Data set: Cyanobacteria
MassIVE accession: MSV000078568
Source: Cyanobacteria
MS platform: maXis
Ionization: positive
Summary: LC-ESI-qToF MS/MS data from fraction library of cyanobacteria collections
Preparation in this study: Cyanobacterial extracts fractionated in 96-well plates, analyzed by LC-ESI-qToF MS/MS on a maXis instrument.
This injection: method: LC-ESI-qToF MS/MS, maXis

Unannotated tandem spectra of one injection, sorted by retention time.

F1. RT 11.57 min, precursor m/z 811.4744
mz: 809.5479, intensity: 36; mz: 809.4515, intensity: 70; mz: 783.4217, intensity: 28; mz: 583.2517, intensity: 72; mz: 556.2177, intensity: 25; mz: 494.5678, intensity: 31; mz: 430.9093, intensity: 44; mz: 364.9381, intensity: 37; mz: 226.9523, intensity: 100; mz: 146.1198, intensity: 47

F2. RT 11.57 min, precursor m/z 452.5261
mz: 449.2940, intensity: 100; mz: 413.2702, intensity: 96; mz: 372.1659, intensity: 96; mz: 320.8613, intensity: 91; mz: 316.8347, intensity: 79; mz: 229.2864, intensity: 96; mz: 228.2660, intensity: 85; mz: 195.1036, intensity: 79; mz: 187.0391, intensity: 89; mz: 184.8953, intensity: 85

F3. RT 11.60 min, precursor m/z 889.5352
mz: 755.5506, intensity: 19; mz: 754.5507, intensity: 29; mz: 753.5491, intensity: 100; mz: 469.2885, intensity: 12; mz: 439.2609, intensity: 7; mz: 420.8978, intensity: 7; mz: 324.1551, intensity: 8; mz: 261.1181, intensity: 9; mz: 226.9468, intensity: 12; mz: 218.9231, intensity: 8

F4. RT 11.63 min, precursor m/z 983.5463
mz: 981.8947, intensity: 14; mz: 938.5309, intensity: 18; mz: 812.4651, intensity: 16; mz: 781.5721, intensity: 14; mz: 780.5613, intensity: 35; mz: 779.5618, intensity: 100; mz: 563.3137, intensity: 14; mz: 503.5044, intensity: 26; mz: 502.4943, intensity: 49; mz: 226.9520, intensity: 25

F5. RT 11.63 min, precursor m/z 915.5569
mz: 913.7000, intensity: 11; mz: 782.5862, intensity: 11; mz: 781.5661, intensity: 15; mz: 780.5634, intensity: 48; mz: 779.5608, intensity: 100; mz: 497.3052, intensity: 17; mz: 494.5621, intensity: 8; mz: 439.5063, intensity: 11; mz: 437.1947, intensity: 7; mz: 226.9509, intensity: 7

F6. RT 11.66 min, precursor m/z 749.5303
mz: 746.8472, intensity: 25; mz: 746.5813, intensity: 20; mz: 712.3814, intensity: 21; mz: 711.3715, intensity: 62; mz: 710.3813, intensity: 56; mz: 709.3818, intensity: 100; mz: 693.3454, intensity: 17; mz: 525.3422, intensity: 21; mz: 497.3074, intensity: 50; mz: 226.9498, intensity: 30

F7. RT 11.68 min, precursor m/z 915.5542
mz: 913.7552, intensity: 12; mz: 913.5978, intensity: 13; mz: 912.8118, intensity: 9; mz: 780.5676, intensity: 40; mz: 779.5625, intensity: 100; mz: 656.5713, intensity: 10; mz: 497.3105, intensity: 29; mz: 494.5705, intensity: 10; mz: 441.3041, intensity: 9; mz: 226.9504, intensity: 18

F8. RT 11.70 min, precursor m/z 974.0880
mz: 770.8528, intensity: 14; mz: 702.8590, intensity: 11; mz: 634.8746, intensity: 18; mz: 566.8905, intensity: 14; mz: 496.5793, intensity: 21; mz: 495.5644, intensity: 45; mz: 494.5656, intensity: 100; mz: 430.9185, intensity: 17; mz: 362.9291, intensity: 24; mz: 226.9511, intensity: 52

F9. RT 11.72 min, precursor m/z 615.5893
mz: 615.5809, intensity: 100; mz: 613.5500, intensity: 12; mz: 613.3439, intensity: 24; mz: 612.9312, intensity: 10; mz: 612.4286, intensity: 17; mz: 611.9245, intensity: 24; mz: 502.5029, intensity: 21; mz: 226.9523, intensity: 25; mz: 158.9672, intensity: 12; mz: 136.1089, intensity: 10

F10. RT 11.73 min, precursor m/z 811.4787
mz: 809.0248, intensity: 14; mz: 585.2478, intensity: 18; mz: 584.2554, intensity: 38; mz: 583.2514, intensity: 100; mz: 557.2288, intensity: 21; mz: 556.2216, intensity: 25; mz: 555.2184, intensity: 60; mz: 270.9863, intensity: 26; mz: 226.9519, intensity: 25; mz: 146.1185, intensity: 14

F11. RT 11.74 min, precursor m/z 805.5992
mz: 728.1176, intensity: 26; mz: 583.2580, intensity: 57; mz: 555.2220, intensity: 43; mz: 550.3405, intensity: 27; mz: 498.8999, intensity: 34; mz: 430.9117, intensity: 45; mz: 362.9297, intensity: 65; mz: 226.9510, intensity: 100; mz: 158.9624, intensity: 55; mz: 146.1190, intensity: 24

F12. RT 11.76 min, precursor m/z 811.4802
mz: 585.2459, intensity: 19; mz: 584.2593, intensity: 12; mz: 583.2492, intensity: 100; mz: 557.2188, intensity: 16; mz: 556.2233, intensity: 11; mz: 555.2173, intensity: 87; mz: 430.9147, intensity: 11; mz: 329.0253, intensity: 20; mz: 301.2117, intensity: 24; mz: 270.9828, intensity: 26
